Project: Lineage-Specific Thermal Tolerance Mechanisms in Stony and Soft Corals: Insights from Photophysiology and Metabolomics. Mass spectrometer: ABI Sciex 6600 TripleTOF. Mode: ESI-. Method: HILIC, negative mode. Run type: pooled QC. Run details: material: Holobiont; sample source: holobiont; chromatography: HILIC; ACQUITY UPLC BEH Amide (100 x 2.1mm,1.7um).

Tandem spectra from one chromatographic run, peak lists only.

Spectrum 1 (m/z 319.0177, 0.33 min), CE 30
# 50-100%
79.9570 80.9660
# 15-50%
116.9247

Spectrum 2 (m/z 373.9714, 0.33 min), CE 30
# 50-100%
79.9553 96.9642

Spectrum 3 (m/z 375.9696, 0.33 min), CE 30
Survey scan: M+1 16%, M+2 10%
# 50-100%
61.9910 79.9572 80.9168
# 15-50%
78.9178

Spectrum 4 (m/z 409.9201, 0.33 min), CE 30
# 50-100%
78.9221 80.9165
# 15-50%
61.9866 116.9270
# 0-15%
78.9116

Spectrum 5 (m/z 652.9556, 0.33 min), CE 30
# 50-100%
581.0159 652.9470
# 15-50%
616.9944
# 0-15%
616.9517

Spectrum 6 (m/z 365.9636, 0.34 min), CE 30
# 50-100%
61.9910 96.9600 114.9307 283.2805

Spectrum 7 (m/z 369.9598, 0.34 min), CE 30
# 50-100%
79.9647 96.9642 114.9266
# 15-50%
79.9553

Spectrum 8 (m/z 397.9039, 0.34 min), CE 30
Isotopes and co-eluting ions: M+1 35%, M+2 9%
# 50-100%
61.9880 116.9265
# 15-50%
114.9288

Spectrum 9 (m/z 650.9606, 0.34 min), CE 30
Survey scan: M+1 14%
# 50-100%
650.9584
# 15-50%
614.9788

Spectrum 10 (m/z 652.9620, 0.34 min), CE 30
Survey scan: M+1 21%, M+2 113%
# 50-100%
581.0256 616.9908
# 15-50%
579.0152 652.9609
# 0-15%
614.9857

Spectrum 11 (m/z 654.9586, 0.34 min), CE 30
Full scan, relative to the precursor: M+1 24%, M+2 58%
# 50-100%
654.9602
# 15-50%
619.0036
# 0-15%
581.0159 583.0015 583.0219 617.0023

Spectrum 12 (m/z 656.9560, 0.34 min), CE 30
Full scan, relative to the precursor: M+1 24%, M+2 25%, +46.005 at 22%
# 50-100%
620.9894 656.9634
# 15-50%
146.9612 401.8957

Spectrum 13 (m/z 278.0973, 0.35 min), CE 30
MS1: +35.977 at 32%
# 50-100%
79.9574
# 15-50%
198.9015
# 0-15%
260.1053

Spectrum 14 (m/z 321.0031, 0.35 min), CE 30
# 50-100%
79.9562
# 15-50%
61.9916 96.9593
# 0-15%
80.9655

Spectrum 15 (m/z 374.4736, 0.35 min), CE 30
# 50-100%
79.9588 80.9158 96.9595 146.9678
# 15-50%
59.0125 79.9509
# 0-15%
66.0022 80.9629

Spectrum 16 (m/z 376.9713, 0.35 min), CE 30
# 50-100%
59.0120 79.9603 80.9187 146.9602
# 15-50%
61.9872 293.0686 305.8142

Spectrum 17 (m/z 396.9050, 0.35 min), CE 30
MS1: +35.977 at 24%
# 50-100%
96.9591 114.9291
# 15-50%
114.9224 116.9331

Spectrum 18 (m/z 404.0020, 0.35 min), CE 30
# 50-100%
79.9571 96.9617 114.9273
# 15-50%
80.9141 146.9700
# 0-15%
61.9905

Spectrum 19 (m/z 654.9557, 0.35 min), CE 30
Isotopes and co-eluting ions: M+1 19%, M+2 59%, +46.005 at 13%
# 50-100%
248.0554 618.9858 654.9518
# 15-50%
202.0168 497.0169
# 0-15%
248.0643 583.0184

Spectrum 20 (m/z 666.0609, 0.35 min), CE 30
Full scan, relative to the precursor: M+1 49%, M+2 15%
# 50-100%
666.0624

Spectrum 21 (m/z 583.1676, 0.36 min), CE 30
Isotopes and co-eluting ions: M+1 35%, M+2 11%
# 50-100%
123.0096 236.0580 345.0720 583.1727
# 15-50%
112.0386 190.0150 412.0757 458.1195 471.1319
# 0-15%
318.0622

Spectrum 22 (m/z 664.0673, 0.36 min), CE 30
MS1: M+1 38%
# 50-100%
664.0673

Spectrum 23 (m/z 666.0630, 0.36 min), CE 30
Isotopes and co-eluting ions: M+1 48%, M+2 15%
# 50-100%
666.0615

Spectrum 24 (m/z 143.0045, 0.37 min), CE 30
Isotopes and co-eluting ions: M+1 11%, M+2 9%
# 50-100%
69.9749
# 0-15%
59.0160 65.9973

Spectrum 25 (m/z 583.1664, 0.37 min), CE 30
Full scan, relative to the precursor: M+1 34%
# 50-100%
123.0085 236.0544 345.0745
# 15-50%
112.0390 190.0143 412.0770 458.1237 471.1269 583.1666
# 0-15%
346.0756

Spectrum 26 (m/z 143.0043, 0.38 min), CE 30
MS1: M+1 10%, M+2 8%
# 50-100%
69.9765
# 0-15%
59.0132 64.0053 65.9969

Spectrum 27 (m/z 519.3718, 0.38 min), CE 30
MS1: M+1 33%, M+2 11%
# 50-100%
519.3748
# 0-15%
255.2310 263.1324

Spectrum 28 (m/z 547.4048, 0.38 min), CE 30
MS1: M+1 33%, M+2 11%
# 50-100%
547.4057
# 0-15%
263.1326 291.1637 519.3751

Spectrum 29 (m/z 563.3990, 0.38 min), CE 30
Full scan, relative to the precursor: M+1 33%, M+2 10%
# 50-100%
563.4005
# 0-15%
307.1588 547.4043

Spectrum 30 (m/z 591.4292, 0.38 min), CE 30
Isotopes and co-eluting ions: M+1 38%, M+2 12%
# 50-100%
591.4315
# 0-15%
307.1587 335.1891 563.3998

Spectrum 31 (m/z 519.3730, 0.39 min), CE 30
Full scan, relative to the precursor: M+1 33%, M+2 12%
# 50-100%
519.3742
# 0-15%
255.2330 263.1319

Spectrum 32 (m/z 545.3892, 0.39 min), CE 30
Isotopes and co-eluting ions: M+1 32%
# 50-100%
545.3898
# 0-15%
263.1327 281.2482 291.1652 519.3729

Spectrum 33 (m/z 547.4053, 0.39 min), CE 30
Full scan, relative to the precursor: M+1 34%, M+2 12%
# 50-100%
547.4053
# 0-15%
263.1323 291.1637

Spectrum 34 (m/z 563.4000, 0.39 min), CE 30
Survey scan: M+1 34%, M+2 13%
# 50-100%
563.4012
# 0-15%
307.1587 547.4071

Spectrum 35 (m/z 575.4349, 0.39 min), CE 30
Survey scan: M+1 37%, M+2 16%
# 50-100%
575.4365
# 0-15%
291.1631 563.4027

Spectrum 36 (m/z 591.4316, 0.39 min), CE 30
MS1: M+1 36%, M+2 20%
# 50-100%
591.4307
# 0-15%
307.1592 335.1877

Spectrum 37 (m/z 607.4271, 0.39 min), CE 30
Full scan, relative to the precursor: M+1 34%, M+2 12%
# 50-100%
607.4332
# 0-15%
351.1831 591.4318

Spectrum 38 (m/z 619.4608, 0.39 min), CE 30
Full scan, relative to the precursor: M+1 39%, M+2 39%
# 50-100%
619.4589
# 0-15%
156.0659 335.1888 607.4269 607.4487

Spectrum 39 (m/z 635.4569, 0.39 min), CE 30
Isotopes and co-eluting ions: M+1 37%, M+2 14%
# 50-100%
635.4582
# 0-15%
351.1851 379.2161 619.4659

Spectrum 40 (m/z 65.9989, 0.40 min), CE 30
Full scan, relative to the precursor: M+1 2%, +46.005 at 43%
# 50-100%
65.9998

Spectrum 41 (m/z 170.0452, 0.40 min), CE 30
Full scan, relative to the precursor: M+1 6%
# 50-100%
41.9993 96.0086
# 15-50%
57.9767 95.9799 96.9792 124.0053
# 0-15%
45.0377 98.0262

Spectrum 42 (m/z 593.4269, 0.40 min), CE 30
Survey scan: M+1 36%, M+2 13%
# 50-100%
593.4260
# 0-15%
309.1494 337.1834

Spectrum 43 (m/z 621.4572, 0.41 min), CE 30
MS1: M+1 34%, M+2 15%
# 50-100%
621.4562
# 0-15%
337.1833 593.4283

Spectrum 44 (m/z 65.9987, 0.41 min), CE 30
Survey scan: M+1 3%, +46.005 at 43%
# 50-100%
65.9990

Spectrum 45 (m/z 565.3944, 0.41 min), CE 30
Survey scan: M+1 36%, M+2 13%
# 50-100%
565.3957
# 0-15%
309.1523

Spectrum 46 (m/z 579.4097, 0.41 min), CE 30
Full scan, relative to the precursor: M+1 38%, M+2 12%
# 50-100%
579.4116
# 0-15%
323.1679

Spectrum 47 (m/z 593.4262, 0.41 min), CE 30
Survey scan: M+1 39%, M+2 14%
# 50-100%
593.4265
# 0-15%
309.1539 337.1839 579.4144

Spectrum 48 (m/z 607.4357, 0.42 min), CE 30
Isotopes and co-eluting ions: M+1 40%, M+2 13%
# 50-100%
607.4393
# 0-15%
323.1691 351.1854 593.4259

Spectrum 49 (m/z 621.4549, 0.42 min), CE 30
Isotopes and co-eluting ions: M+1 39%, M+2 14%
# 50-100%
621.4579
# 0-15%
337.1819 607.4384

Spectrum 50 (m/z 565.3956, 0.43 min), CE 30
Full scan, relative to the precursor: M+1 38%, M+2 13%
# 50-100%
565.3948
# 0-15%
309.1537

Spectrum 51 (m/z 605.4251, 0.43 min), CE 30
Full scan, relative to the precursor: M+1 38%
# 50-100%
605.4254
# 0-15%
323.1625 565.3918

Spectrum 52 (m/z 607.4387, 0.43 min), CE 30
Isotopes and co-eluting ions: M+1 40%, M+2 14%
# 50-100%
607.4392
# 0-15%
323.1639

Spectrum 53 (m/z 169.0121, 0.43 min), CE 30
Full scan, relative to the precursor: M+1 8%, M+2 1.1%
# 50-100%
95.9775
# 15-50%
69.0341 97.0277
# 0-15%
65.0169 92.9962

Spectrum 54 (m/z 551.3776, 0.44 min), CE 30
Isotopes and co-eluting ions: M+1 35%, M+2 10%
# 50-100%
551.3777
# 0-15%
295.1369 549.6353

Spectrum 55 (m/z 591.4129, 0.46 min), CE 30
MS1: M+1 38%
# 50-100%
591.4150
# 0-15%
309.1511 325.1828 589.5396

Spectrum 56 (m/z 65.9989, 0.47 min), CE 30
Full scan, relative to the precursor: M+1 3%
# 50-100%
66.0000

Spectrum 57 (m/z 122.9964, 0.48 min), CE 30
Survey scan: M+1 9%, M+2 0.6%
# 50-100%
79.9599 122.9949

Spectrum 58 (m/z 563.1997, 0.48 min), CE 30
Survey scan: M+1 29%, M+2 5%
# 50-100%
156.0666
# 15-50%
124.0404
# 0-15%
112.0409 471.9475 563.1980

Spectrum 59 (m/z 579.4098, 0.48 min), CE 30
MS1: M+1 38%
# 50-100%
579.4112
# 0-15%
323.1665

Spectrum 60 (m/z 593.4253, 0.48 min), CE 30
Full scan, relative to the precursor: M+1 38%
# 50-100%
593.4254
# 0-15%
309.1517 337.1790 579.4084

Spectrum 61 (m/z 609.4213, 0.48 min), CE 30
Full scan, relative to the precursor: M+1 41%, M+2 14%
# 50-100%
609.4225
# 0-15%
325.1479 593.4224

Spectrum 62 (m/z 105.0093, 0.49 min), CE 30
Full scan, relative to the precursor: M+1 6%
# 50-100%
44.9991

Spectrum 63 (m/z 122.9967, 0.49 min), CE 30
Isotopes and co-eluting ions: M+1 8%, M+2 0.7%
# 50-100%
122.9982
# 15-50%
50.0028 79.9553

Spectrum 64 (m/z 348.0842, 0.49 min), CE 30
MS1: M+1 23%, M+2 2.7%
# 50-100%
41.9988 227.0592
# 15-50%
67.0032 126.0340 143.0030 154.0307 155.0336 193.0403 199.0262 250.0694

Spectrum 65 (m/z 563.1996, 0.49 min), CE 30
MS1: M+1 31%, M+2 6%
# 50-100%
156.0658
# 15-50%
124.0402
# 0-15%
112.0404 563.1995

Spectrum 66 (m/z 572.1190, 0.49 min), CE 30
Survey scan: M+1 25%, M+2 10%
# 50-100%
80.9652 206.0119
# 15-50%
159.9712
# 0-15%
96.0087 142.0516

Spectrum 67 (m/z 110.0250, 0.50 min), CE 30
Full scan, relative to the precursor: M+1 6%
# 50-100%
50.0055

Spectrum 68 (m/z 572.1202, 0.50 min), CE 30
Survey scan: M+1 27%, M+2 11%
# 50-100%
80.9655 206.0127
# 15-50%
159.9702
# 0-15%
96.0087 142.0513

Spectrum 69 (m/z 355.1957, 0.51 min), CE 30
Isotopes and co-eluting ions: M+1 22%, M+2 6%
# 50-100%
355.1969
# 0-15%
183.0123

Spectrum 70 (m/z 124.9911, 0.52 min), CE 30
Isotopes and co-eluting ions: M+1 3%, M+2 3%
# 50-100%
96.9621
# 15-50%
79.9590
# 0-15%
95.9544

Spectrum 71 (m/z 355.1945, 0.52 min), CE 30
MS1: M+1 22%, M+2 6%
# 50-100%
355.1966
# 0-15%
183.0125 341.1810

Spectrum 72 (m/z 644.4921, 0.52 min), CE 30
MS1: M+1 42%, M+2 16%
# 50-100%
644.4987
# 0-15%
388.2535

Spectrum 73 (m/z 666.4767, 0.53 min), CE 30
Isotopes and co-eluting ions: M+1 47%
# 50-100%
666.4829
# 0-15%
410.2402 644.4977

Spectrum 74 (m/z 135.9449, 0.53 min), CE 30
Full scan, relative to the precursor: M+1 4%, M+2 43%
# 50-100%
109.9426

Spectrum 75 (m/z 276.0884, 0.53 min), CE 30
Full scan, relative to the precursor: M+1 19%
# 50-100%
79.9573
# 15-50%
65.9990 80.9655 174.0605 231.0613
# 0-15%
96.9676 150.0636 202.0497 218.0443 219.0680

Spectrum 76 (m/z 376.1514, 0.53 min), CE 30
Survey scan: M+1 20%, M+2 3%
# 50-100%
126.0599

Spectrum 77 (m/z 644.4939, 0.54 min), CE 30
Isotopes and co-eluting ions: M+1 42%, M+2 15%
# 50-100%
644.4967
# 0-15%
388.2522

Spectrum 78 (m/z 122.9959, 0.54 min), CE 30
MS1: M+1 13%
# 50-100%
79.9590

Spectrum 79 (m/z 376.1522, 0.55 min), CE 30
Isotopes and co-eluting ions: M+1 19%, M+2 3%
# 50-100%
126.0602
# 0-15%
161.0724

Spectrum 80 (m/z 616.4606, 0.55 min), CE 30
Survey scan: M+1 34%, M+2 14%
# 50-100%
616.4623
# 0-15%
360.2213

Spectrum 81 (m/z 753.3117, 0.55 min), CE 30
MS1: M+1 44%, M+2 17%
# 50-100%
126.0576 251.1040 376.1519

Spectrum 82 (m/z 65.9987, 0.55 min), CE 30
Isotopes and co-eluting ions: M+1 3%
# 50-100%
65.9999

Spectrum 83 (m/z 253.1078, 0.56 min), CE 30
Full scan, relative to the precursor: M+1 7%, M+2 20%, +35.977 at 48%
# 50-100%
107.0020 152.0027 180.0311
# 15-50%
65.9990 80.0158 96.9609 122.9968 124.0401 124.9886 224.0177

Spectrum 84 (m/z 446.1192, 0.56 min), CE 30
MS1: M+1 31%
# 50-100%
124.9914 250.0702
# 0-15%
80.9673 96.9600 110.9749 112.0387 135.9457 138.0588 156.0645 221.0382

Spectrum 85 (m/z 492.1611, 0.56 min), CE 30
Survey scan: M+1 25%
# 50-100%
250.0730
# 15-50%
156.0669
# 0-15%
124.0406 124.9902 170.0459 221.0350 296.1121 304.1050

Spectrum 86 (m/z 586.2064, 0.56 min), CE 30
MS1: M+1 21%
# 50-100%
112.0405 126.0566
# 15-50%
122.9962 251.1046
# 0-15%
65.9990 133.0048 376.1536

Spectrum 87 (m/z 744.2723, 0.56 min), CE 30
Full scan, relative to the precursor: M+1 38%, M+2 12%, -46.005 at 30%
# 50-100%
126.0563 222.0776 251.1044
# 15-50%
170.0455 321.0714 367.1136 376.1515
# 0-15%
171.0480 249.0874

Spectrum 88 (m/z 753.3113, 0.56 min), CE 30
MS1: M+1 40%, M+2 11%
# 50-100%
126.0571 251.1046 376.1534

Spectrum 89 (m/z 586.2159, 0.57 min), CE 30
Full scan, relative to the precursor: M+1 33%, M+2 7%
# 50-100%
112.0405 126.0564
# 15-50%
251.1045
# 0-15%
65.9990 122.9957 133.0044 376.1509

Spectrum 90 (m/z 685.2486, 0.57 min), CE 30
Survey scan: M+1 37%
# 50-100%
126.0564 251.1039
# 15-50%
308.0894 376.1525

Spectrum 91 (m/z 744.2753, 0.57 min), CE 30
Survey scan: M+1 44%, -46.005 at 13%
# 50-100%
126.0563 222.0774 251.1040
# 15-50%
242.0682 321.0731 367.1137 376.1536
# 0-15%
112.0401 124.9910 170.0464

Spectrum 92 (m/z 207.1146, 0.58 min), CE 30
# 50-100%
80.9658
# 15-50%
65.9992
# 0-15%
81.9670 82.0670 143.0512

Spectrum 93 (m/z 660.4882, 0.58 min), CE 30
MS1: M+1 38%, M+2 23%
# 50-100%
660.4880
# 0-15%
124.9912

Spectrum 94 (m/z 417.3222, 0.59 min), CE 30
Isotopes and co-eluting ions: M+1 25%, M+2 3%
# 50-100%
59.0145

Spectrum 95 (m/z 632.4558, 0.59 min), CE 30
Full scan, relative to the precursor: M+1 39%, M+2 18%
# 50-100%
632.4571
# 0-15%
242.0678 376.2182 534.4928

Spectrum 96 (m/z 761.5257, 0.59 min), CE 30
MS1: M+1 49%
# 50-100%
734.5154 761.5264
# 15-50%
303.2327
# 0-15%
448.2827

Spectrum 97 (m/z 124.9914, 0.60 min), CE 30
# 50-100%
96.9618
# 15-50%
79.9586
# 0-15%
95.9539

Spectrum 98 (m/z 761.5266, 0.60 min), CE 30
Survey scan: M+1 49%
# 50-100%
734.5191 761.5293
# 15-50%
303.2321

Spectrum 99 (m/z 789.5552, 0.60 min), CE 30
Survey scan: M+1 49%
# 50-100%
762.5482 789.5591
# 0-15%
124.9920 303.2349 734.5205 761.5270

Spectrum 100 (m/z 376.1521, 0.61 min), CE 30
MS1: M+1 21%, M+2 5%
# 50-100%
126.0584
